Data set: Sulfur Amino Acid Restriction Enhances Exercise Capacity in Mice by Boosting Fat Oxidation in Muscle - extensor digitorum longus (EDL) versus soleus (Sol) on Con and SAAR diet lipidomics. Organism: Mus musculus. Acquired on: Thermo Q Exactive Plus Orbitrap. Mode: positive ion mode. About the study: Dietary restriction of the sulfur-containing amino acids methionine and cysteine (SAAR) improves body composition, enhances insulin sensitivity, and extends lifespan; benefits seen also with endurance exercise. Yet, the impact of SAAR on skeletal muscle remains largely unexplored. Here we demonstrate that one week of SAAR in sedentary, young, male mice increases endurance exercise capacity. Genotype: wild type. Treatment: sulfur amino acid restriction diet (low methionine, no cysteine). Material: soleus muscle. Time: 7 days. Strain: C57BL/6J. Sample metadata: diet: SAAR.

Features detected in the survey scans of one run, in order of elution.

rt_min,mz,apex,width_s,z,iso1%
14.36,468.477,6.9e4,11,-,-
14.36,862.750,6.8e4,10,-,-
14.38,429.372,3.3e5,14,1,36
14.38,673.543,1.3e5,10,-,-
14.38,593.587,9.7e4,7,-,-
14.38,700.634,7.6e4,7,-,-
14.41,867.543,2.8e5,11,1,58
14.41,586.438,2.3e5,10,1,41
14.41,783.068,1.7e5,8,-,-
14.41,798.540,1.4e5,10,-,-
14.41,733.621,9.1e4,7,-,-
14.41,864.569,8.6e4,10,-,-
14.41,400.180,8.0e4,39,-,-
14.41,589.399,7.8e4,6,-,-
14.41,774.542,7.3e4,7,-,-
14.43,744.591,2.1e5,11,1,50
14.43,861.747,2.1e5,128,-,-
14.43,840.524,1.7e5,10,-,-
14.43,413.379,1.2e5,28,-,-
14.43,692.522,1.1e5,8,-,-
14.43,720.722,1.0e5,15,-,-
14.43,846.600,7.7e4,7,-,-
14.43,648.498,7.4e4,6,-,-
14.46,816.589,5.1e5,10,1,61
14.46,768.590,2.5e5,13,1,53
14.46,650.644,1.7e5,17,1,45
14.46,561.560,1.4e5,11,-,-
14.46,694.496,1.3e5,8,-,-
14.48,607.391,1.9e5,13,-,-
14.48,606.545,1.4e5,8,-,-
14.48,618.545,1.2e5,7,-,-
14.48,564.498,8.3e4,7,-,-
14.48,531.271,7.3e4,38,-,-
14.50,536.467,6.6e5,10,1,31
14.50,691.597,3.1e5,14,1,50
14.50,800.519,2.5e5,10,1,52
14.50,816.553,2.1e5,10,1,54
14.50,541.422,1.1e5,8,-,-
14.50,592.529,9.0e4,6,-,-
14.50,645.628,8.3e4,11,-,-
